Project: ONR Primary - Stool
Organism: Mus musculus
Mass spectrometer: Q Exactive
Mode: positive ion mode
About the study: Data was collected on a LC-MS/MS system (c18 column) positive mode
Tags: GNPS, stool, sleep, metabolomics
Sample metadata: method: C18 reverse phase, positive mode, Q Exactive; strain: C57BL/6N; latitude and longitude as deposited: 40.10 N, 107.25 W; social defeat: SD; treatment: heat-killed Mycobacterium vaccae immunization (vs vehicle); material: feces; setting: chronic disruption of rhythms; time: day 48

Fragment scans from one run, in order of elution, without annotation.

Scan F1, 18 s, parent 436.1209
strong (>30%): 436.122
medium (5-30%): 84.081
weak (<5%): 252.999 236.091

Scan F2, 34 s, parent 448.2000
strong (>30%): 448.206
medium (5-30%): 72.081 127.086 169.097 84.081 82.065 327.218 173.164 70.065 151.875 101.926

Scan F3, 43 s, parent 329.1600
strong (>30%): 329.157
medium (5-30%): 84.081
weak (<5%): 152.113 72.081

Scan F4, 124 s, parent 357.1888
strong (>30%): 357.188
medium (5-30%): 84.081 339.176
weak (<5%): 130.086 55.971

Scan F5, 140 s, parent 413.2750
strong (>30%): 413.278
medium (5-30%): 84.081 368.256 70.066 241.158 110.096 130.086 72.081 83.912

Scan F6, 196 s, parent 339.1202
strong (>30%): 339.121
weak (<5%): 276.195 321.168 121.065 84.081 183.206 56.895

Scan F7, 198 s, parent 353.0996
strong (>30%): 353.100
medium (5-30%): 105.070 84.081 107.086 328.672 95.086 189.923 198.112 66.094 127.995 121.856 85.075

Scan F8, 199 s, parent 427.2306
strong (>30%): 427.229
medium (5-30%): 84.081 409.220 187.226 70.065 147.951 159.806 72.081

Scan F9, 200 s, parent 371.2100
strong (>30%): 84.081 176.856 206.856 72.081 119.969 59.990

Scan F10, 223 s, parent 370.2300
strong (>30%): 370.229
weak (<5%): 353.250 84.081 126.092 55.069 232.176 157.100 52.921 100.898 51.021

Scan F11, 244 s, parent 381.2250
strong (>30%): 381.224
medium (5-30%): 95.085 81.070 145.102 93.070 149.132 235.031
weak (<5%): 235.010 92.931 147.116 113.050

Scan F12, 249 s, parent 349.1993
strong (>30%): 349.198
medium (5-30%): 332.222 105.070 331.191 99.080 141.142 128.010 177.021 71.050 70.048 56.958 56.955

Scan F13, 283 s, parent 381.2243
strong (>30%): 381.224
medium (5-30%): 363.253 81.070
weak (<5%): 363.212 173.134 95.086 161.133 263.752 109.101 189.163 145.101 85.888

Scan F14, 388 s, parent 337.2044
strong (>30%): 337.206
medium (5-30%): 95.086 319.196 319.245 81.070 106.036
weak (<5%): 94.964 55.055

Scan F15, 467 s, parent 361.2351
strong (>30%): 123.044 361.235
medium (5-30%): 343.777 138.903 162.944

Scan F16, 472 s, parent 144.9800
strong (>30%): 121.966
medium (5-30%): 62.929 103.956

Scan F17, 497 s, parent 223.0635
strong (>30%): 223.064 101.407 197.330
medium (5-30%): 91.058 101.449 195.310 55.519

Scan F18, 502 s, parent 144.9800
strong (>30%): 121.966
medium (5-30%): 62.929 103.955
weak (<5%): 144.982

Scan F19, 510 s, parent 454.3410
strong (>30%): 454.341
medium (5-30%): 172.050 345.213 128.872

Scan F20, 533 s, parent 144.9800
strong (>30%): 121.966
medium (5-30%): 62.929 103.956
weak (<5%): 144.982

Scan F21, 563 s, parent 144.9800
strong (>30%): 121.966
medium (5-30%): 62.929 103.956
weak (<5%): 144.982

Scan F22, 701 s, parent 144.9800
strong (>30%): 121.966
medium (5-30%): 62.929 103.956

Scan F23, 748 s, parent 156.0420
strong (>30%): 156.042 72.937
medium (5-30%): 113.964 131.974 114.964 115.964 74.097 130.063 142.967 132.958
weak (<5%): 90.948 132.976 96.938 100.927
